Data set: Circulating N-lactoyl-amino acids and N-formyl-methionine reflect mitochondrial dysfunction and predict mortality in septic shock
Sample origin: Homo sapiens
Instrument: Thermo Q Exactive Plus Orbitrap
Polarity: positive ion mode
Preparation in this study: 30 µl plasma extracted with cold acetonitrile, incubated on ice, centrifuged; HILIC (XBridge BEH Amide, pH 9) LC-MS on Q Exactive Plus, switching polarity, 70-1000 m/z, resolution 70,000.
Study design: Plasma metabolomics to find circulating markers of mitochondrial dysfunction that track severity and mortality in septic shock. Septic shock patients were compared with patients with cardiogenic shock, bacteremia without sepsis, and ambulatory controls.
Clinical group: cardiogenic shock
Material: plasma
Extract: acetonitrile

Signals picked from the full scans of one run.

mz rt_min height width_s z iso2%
84.730 1.58 5.1e5 7 - -
431.315 1.58 4.6e5 6 1 -
724.526 1.58 3.6e5 8 1 -
718.573 1.58 3.4e5 7 - -
86.096 1.58 3.4e5 13 - -
742.537 1.58 3.3e5 7 - -
177.112 1.58 3.2e5 5 - -
194.138 1.58 2.9e5 6 - -
246.152 1.58 2.6e5 5 - -
90.091 1.58 2.4e5 15 - -
824.648 1.58 2.0e5 8 - -
87.622 1.58 1.8e5 8 - -
90.289 1.58 1.6e5 7 - -
189.890 1.58 1.5e5 8 - -
796.524 1.58 1.5e5 13 - -
547.218 1.58 1.4e5 7 - -
138.074 1.58 1.4e5 20 - -
191.081 1.58 1.3e5 13 - -
464.283 1.58 9.6e4 7 - -
716.522 1.60 8.0e5 7 1 -
195.087 1.60 7.5e5 6 - -
130.065 1.60 5.9e5 11 - -
193.143 1.60 5.3e5 5 - -
159.101 1.60 5.2e5 5 - -
718.536 1.60 3.6e5 6 1 -
720.551 1.60 1.8e5 7 - -
329.232 1.60 1.6e5 6 - -
81.617 1.60 1.5e5 6 - -
304.300 1.62 8.0e5 3 1 -
472.217 1.62 7.2e5 5 1 -
774.562 1.62 5.7e5 6 1 -
422.326 1.62 5.2e5 5 - -
776.579 1.62 5.1e5 5 1 -
256.300 1.62 3.9e5 7 - -
270.315 1.62 3.1e5 3 - -
302.099 1.62 3.1e5 5 - -
78.285 1.62 2.7e5 3 - -
197.128 1.62 2.6e5 5 - -
454.389 1.62 2.1e5 5 - -
717.588 1.62 2.1e5 6 - -
452.373 1.62 2.1e5 5 - -
887.563 1.62 2.1e5 6 - -
300.134 1.62 2.0e5 27 - -
386.326 1.62 1.8e5 5 - -
158.117 1.62 1.8e5 14 - -
313.237 1.62 1.8e5 5 - -
360.362 1.62 1.7e5 5 - -
344.243 1.62 1.2e5 3 - -
132.044 1.62 9.9e4 9 - -
166.026 1.62 8.8e4 15 - -
809.650 1.64 8.4e5 6 1 -
428.374 1.64 7.9e5 5 1 -
816.621 1.64 5.5e5 14 1 -
904.589 1.64 5.2e5 6 1 -
627.534 1.64 5.1e5 6 1 -
727.574 1.64 4.9e5 5 1 -
673.527 1.64 4.2e5 5 1 -
783.635 1.64 3.9e5 5 - -
230.248 1.64 2.4e5 5 - -
715.574 1.64 2.3e5 7 - -
81.064 1.64 2.1e5 6 - -
185.076 1.64 2.0e5 14 - -
218.121 1.64 1.5e5 5 - -
725.557 1.64 1.4e5 8 - -
85.028 1.64 1.4e5 7 - -
805.620 1.64 1.4e5 6 - -
647.512 1.64 1.3e5 4 - -
781.620 1.64 1.3e5 6 - -
165.112 1.64 1.3e5 6 - -
448.342 1.64 1.2e5 5 - -
279.159 1.64 1.1e5 9 - -
797.653 1.64 7.0e4 11 - -
358.277 1.64 6.4e4 5 - -
301.118 1.64 5.8e4 47 - -
157.083 1.66 5.3e5 7 - -
394.295 1.66 4.3e5 6 - -
179.128 1.66 4.1e5 14 - -
818.637 1.66 3.9e5 15 1 -
480.344 1.66 3.6e5 6 - -
72.081 1.66 2.4e5 16 - -
572.371 1.66 2.3e5 6 - -
799.667 1.66 2.3e5 6 1 -
330.246 1.66 2.0e5 6 - -
844.653 1.66 1.6e5 12 1 -
585.374 1.66 1.4e5 9 - -
156.102 1.66 9.6e4 14 - -
603.534 1.66 9.4e4 5 - -
182.081 1.66 9.2e4 11 - -
184.060 1.66 7.0e4 11 - -
285.123 1.68 5.9e5 22 1 -
358.295 1.68 4.4e5 6 - -
136.076 1.68 3.3e5 9 - -
204.105 1.68 1.8e5 5 - -
152.128 1.68 1.7e5 9 - -
167.106 1.68 1.3e5 9 - -
315.112 1.68 1.2e5 13 - -
550.386 1.68 1.2e5 5 - -
382.295 1.68 1.0e5 8 - -
841.625 1.68 7.6e4 11 - -
269.186 1.68 5.6e4 11 - -
548.371 1.70 1.7e5 5 - -
104.107 1.70 1.3e5 8 - -
328.230 1.70 1.0e5 5 - -
582.423 1.70 7.5e4 5 - -
510.355 1.72 7.1e5 6 1 -
356.279 1.72 2.7e5 6 - -
86.096 1.72 2.2e5 6 - -
566.321 1.72 1.7e5 7 - -
580.409 1.72 1.4e5 6 - -
508.340 1.72 9.5e4 6 - -
478.329 1.72 8.8e4 7 - -
331.205 1.72 8.4e4 4 - -
93.021 1.72 6.6e4 40 - -
124.039 1.72 6.3e4 16 - -
542.322 1.74 7.3e5 7 1 -
528.310 1.74 4.8e5 7 1 21
508.376 1.74 4.6e5 8 1 -
302.214 1.74 3.6e5 6 - -
366.263 1.74 3.1e5 5 - -
442.352 1.74 2.0e5 6 - -
221.092 1.74 1.3e5 18 - -
578.391 1.74 1.2e5 6 - -
780.455 1.74 1.2e5 6 - -
124.083 1.74 9.5e4 5 - -
166.086 1.74 4.3e4 5 - -
110.060 1.74 3.8e4 16 - -
482.324 1.76 7.4e5 6 1 -
554.392 1.76 4.4e5 6 1 -
534.295 1.76 2.1e5 7 1 -
440.337 1.76 1.4e5 5 - -
992.674 1.76 1.2e5 5 - -
504.308 1.76 1.0e5 6 - -
416.316 1.76 1.0e5 5 - -
470.113 1.76 7.4e4 12 - -
146.980 1.76 4.2e4 18 - -
494.324 1.78 8.4e5 7 1 -
175.086 1.78 5.0e5 30 1 -
482.360 1.78 3.2e5 5 1 -
872.769 1.78 1.1e5 28 1 -
144.982 1.78 8.3e4 57 - -
524.275 1.78 8.2e4 6 - -
532.410 1.78 7.8e4 5 - -
899.788 1.78 5.6e4 36 - -
339.154 1.78 4.9e4 16 - -
329.005 1.78 4.8e4 8 - -
138.066 1.78 2.9e4 6 - -
195.113 1.80 3.0e5 12 - -
416.337 1.80 1.4e5 6 1 -
173.071 1.80 1.2e5 41 - -
330.263 1.80 1.2e5 10 - -
132.102 1.80 1.1e5 12 - -
500.275 1.80 8.5e4 10 - -
784.641 1.80 5.2e4 7 - -
112.076 1.80 3.8e4 46 - -
366.235 1.82 2.5e5 16 - -
145.076 1.82 1.6e5 15 - -
473.220 1.82 6.8e4 5 - -
172.097 1.82 5.4e4 35 - -
154.086 1.82 5.4e4 14 - -
218.092 1.84 7.8e5 15 1 -
454.292 1.84 5.3e5 7 1 -
355.081 1.84 4.0e5 18 1 -
179.118 1.84 3.1e5 10 - -
144.102 1.84 3.0e5 10 - -
676.546 1.84 2.7e5 9 1 -
904.590 1.84 1.7e5 7 1 -
468.308 1.84 1.6e5 9 1 -
97.040 1.84 1.3e5 25 - -
77.949 1.84 1.2e5 7 - -
673.527 1.84 1.1e5 6 1 -
175.034 1.84 8.6e4 7 - -
628.537 1.84 7.8e4 6 - -
887.563 1.84 6.8e4 5 - -
101.073 1.84 4.9e4 6 - -
726.559 1.84 4.9e4 17 - -
78.061 1.84 4.6e4 5 - -
410.326 1.84 4.6e4 6 - -
544.161 1.84 4.3e4 8 - -
101.035 1.84 3.6e4 41 - -
129.066 1.84 3.3e4 13 - -
224.037 1.84 3.3e4 6 - -
204.105 1.86 1.5e5 10 - -
339.201 1.86 1.1e5 10 - -
898.784 1.86 8.8e4 27 - -
723.540 1.86 7.6e4 17 - -
349.139 1.86 6.1e4 23 - -
476.276 1.86 5.8e4 7 - -
170.071 1.86 4.6e4 15 - -
141.102 1.86 3.3e4 9 - -
396.310 1.88 6.5e5 7 1 -
372.311 1.88 6.2e5 9 1 -
361.183 1.88 1.5e5 9 - -
149.071 1.88 1.3e5 10 - -
876.798 1.88 1.1e5 42 - -
585.262 1.88 9.6e4 11 - -
900.800 1.88 8.9e4 30 - -
605.236 1.88 8.6e4 12 - -
369.351 1.88 7.6e4 17 - -
375.177 1.88 6.7e4 9 - -
563.199 1.88 6.4e4 5 - -
641.307 1.88 5.8e4 22 - -
139.087 1.88 5.8e4 29 - -
85.028 1.88 5.2e4 50 - -
204.087 1.88 5.2e4 18 - -
155.107 1.88 5.0e4 31 - -
138.091 1.88 4.1e4 15 - -
187.144 1.88 3.9e4 6 - -
741.528 1.88 3.8e4 12 - -
124.076 1.88 3.4e4 12 - -
97.065 1.88 3.2e4 13 - -
913.795 1.88 3.0e4 10 - -
221.153 1.88 3.0e4 11 - -
192.159 1.90 2.8e5 15 - -
330.246 1.90 1.3e5 11 - -
394.295 1.90 1.3e5 9 - -
358.295 1.90 1.0e5 11 - -
442.160 1.90 6.8e4 12 - -
303.101 1.90 5.5e4 16 - -
915.811 1.90 4.9e4 34 - -
377.064 1.90 3.4e4 6 - -
122.060 1.90 3.4e4 17 - -
213.098 1.90 3.2e4 7 - -
874.784 1.92 2.0e5 39 1 -
190.089 1.92 1.9e5 12 - -
397.160 1.92 7.2e4 16 - -
328.230 1.92 6.6e4 19 - -
337.142 1.92 6.4e4 50 - -
848.768 1.92 5.0e4 36 - -
902.814 1.92 4.8e4 37 - -
85.051 1.92 3.7e4 9 - -
178.090 1.92 3.7e4 10 - -
115.087 1.92 3.3e4 6 - -
328.204 1.94 6.5e4 14 - -
798.539 1.94 5.7e4 17 - -
225.069 1.96 2.5e5 16 1 -
123.055 1.96 2.5e5 12 - -
231.149 1.96 7.9e4 15 - -
161.018 1.96 5.3e4 9 - -
184.170 1.98 8.2e4 11 - -
177.112 1.98 7.0e4 12 - -
89.071 1.98 4.7e4 34 - -
321.131 1.98 4.6e4 10 - -
282.146 1.98 3.2e4 16 - -
256.175 2.00 8.3e5 12 1 -
327.201 2.00 3.8e5 14 - -
433.283 2.00 3.7e5 17 - -
223.053 2.00 2.0e5 19 - -
133.086 2.00 1.8e5 12 - -
371.227 2.00 1.5e5 16 - -
135.092 2.00 1.5e5 17 - -
217.104 2.00 1.4e5 11 - -
261.131 2.00 1.2e5 13 - -
212.149 2.00 1.2e5 12 - -
142.086 2.00 8.9e4 15 - -
227.175 2.00 7.5e4 14 - -
277.105 2.00 5.9e4 12 - -
317.056 2.00 5.9e4 50 - -
365.157 2.00 5.8e4 12 - -
850.782 2.00 4.6e4 33 - -
233.078 2.00 4.5e4 7 - -
833.649 2.00 3.9e4 13 - -
916.815 2.00 3.6e4 30 - -
206.138 2.02 5.6e4 12 - -
298.097 2.02 4.9e4 16 - -
147.055 2.02 4.4e4 42 - -
453.209 2.02 3.9e4 8 - -
353.229 2.02 3.7e4 8 - -
89.060 2.04 1.5e5 14 - -
305.157 2.04 9.0e4 14 - -
223.084 2.04 6.9e4 12 - -
137.107 2.04 3.5e4 16 - -
126.091 2.06 7.8e5 12 1 -
125.107 2.06 3.3e5 12 - -
266.173 2.06 2.1e5 21 1 -
165.066 2.06 2.0e5 12 - -
168.123 2.06 1.9e5 11 - -
143.118 2.06 1.6e5 12 - -
173.078 2.06 1.6e5 12 - -
627.534 2.06 1.3e5 8 1 -
390.259 2.06 8.2e4 14 - -
349.183 2.06 7.4e4 14 - -
434.285 2.06 7.4e4 14 - -
409.183 2.06 6.3e4 14 - -
458.326 2.06 6.2e4 31 - -
393.209 2.06 5.2e4 11 - -
408.155 2.06 5.1e4 23 - -
180.102 2.06 4.3e4 36 - -
887.564 2.06 4.2e4 6 - -
127.050 2.06 3.8e4 35 - -
174.112 2.06 3.3e4 12 - -
179.143 2.06 2.9e4 22 - -
207.110 2.08 2.8e5 12 - -
72.081 2.08 2.3e5 63 - -
904.590 2.08 1.5e5 10 - -
266.708 2.08 6.1e4 27 - -
129.052 2.08 4.7e4 7 - -
208.169 2.08 4.2e4 13 - -
101.060 2.08 3.3e4 8 - -
254.084 2.08 3.1e4 13 - -
343.295 2.08 3.0e4 14 - -
243.181 2.10 4.2e5 13 1 -
564.358 2.10 3.7e5 17 1 -
302.243 2.10 1.4e5 21 1 -
186.126 2.10 6.7e4 13 - -
652.411 2.10 6.5e4 19 - -
119.090 2.10 5.9e4 45 - -
464.181 2.10 5.6e4 17 - -
304.230 2.10 4.5e4 19 - -
180.174 2.10 4.2e4 16 - -
148.039 2.10 4.1e4 42 - -
529.366 2.10 3.7e4 12 - -
223.144 2.10 3.2e4 10 - -
251.175 2.12 6.3e5 14 1 -
98.060 2.12 8.5e4 18 - -
198.185 2.12 5.6e4 19 - -
416.316 2.12 5.4e4 30 - -
303.170 2.12 4.1e4 8 - -
529.433 2.12 3.1e4 11 - -
250.093 2.14 5.4e5 12 1 -
266.207 2.14 4.2e5 20 - -
608.384 2.14 1.8e5 17 1 -
366.263 2.14 1.2e5 19 - -
529.441 2.14 5.4e4 25 - -
126.895 2.14 5.3e4 16 - -
357.235 2.14 4.8e4 12 - -
126.066 2.14 4.0e4 67 - -
510.392 2.14 3.5e4 16 - -
141.066 2.14 3.2e4 25 - -
437.235 2.14 3.1e4 11 - -
286.121 2.16 2.3e5 12 - -
75.055 2.16 1.4e5 27 - -
780.455 2.16 7.5e4 16 1 -
124.897 2.16 5.9e4 18 - -
572.371 2.16 5.8e4 25 - -
603.534 2.16 4.8e4 10 - -
486.197 2.16 4.8e4 24 - -
167.081 2.16 3.8e4 6 - -
530.324 2.16 3.8e4 17 - -
570.356 2.18 3.0e5 27 1 -
104.071 2.18 2.9e5 11 - -
480.344 2.18 1.1e5 24 - -
483.327 2.18 8.8e4 25 - -
478.197 2.18 6.1e4 25 - -
877.803 2.18 6.1e4 40 - -
243.134 2.18 4.7e4 30 - -
213.148 2.18 4.5e4 24 - -
550.386 2.18 4.1e4 24 - -
341.251 2.18 3.7e4 21 - -
184.119 2.18 3.6e4 8 - -
496.399 2.18 3.2e4 13 - -
333.144 2.20 6.9e5 18 1 5
116.071 2.20 1.9e5 25 - -
171.063 2.20 9.5e4 11 - -
170.081 2.20 7.5e4 12 - -
194.104 2.20 7.5e4 11 - -
113.035 2.20 3.9e4 8 - -
696.437 2.20 3.2e4 6 - -
590.322 2.22 6.0e4 24 - -
220.060 2.22 4.4e4 16 - -
351.155 2.22 4.0e4 18 - -
335.222 2.22 3.3e4 10 - -
473.193 2.22 3.1e4 12 - -
372.201 2.24 8.2e5 23 1 -
302.215 2.24 3.6e5 24 1 -
658.286 2.24 3.2e5 22 1 11
330.263 2.24 1.5e5 23 1 -
167.074 2.24 1.5e5 11 - -
169.097 2.24 1.3e5 18 - -
377.157 2.24 1.3e5 14 - -
194.066 2.24 7.5e4 24 - -
348.274 2.24 7.4e4 20 - -
257.132 2.24 6.3e4 11 - -
135.080 2.24 6.1e4 29 - -
548.371 2.24 5.7e4 18 - -
598.265 2.24 4.2e4 19 - -
379.248 2.24 4.0e4 12 - -
240.159 2.24 3.7e4 17 - -
562.326 2.24 3.5e4 23 - -
183.077 2.24 3.0e4 16 - -
130.159 2.26 6.3e5 13 - -
480.308 2.26 5.9e5 24 - -
546.355 2.26 5.7e5 23 1 -
494.324 2.26 4.5e5 22 1 -
482.324 2.26 3.4e5 24 - -
510.355 2.26 2.5e5 20 1 -
340.248 2.26 2.0e5 19 - -
343.267 2.26 1.9e5 22 1 -
528.310 2.26 1.9e5 22 1 -
566.321 2.26 1.7e5 25 1 -
230.175 2.26 1.6e5 16 - -
508.376 2.26 1.5e5 23 1 -
196.060 2.26 1.4e5 18 - -
462.202 2.26 1.4e5 27 1 -
468.308 2.26 1.4e5 27 - -
482.360 2.26 1.3e5 23 1 -
548.274 2.26 1.2e5 21 - -
393.131 2.26 1.2e5 18 - -
471.197 2.26 1.2e5 16 - -
414.321 2.26 9.8e4 26 1 -
442.352 2.26 9.3e4 19 - -
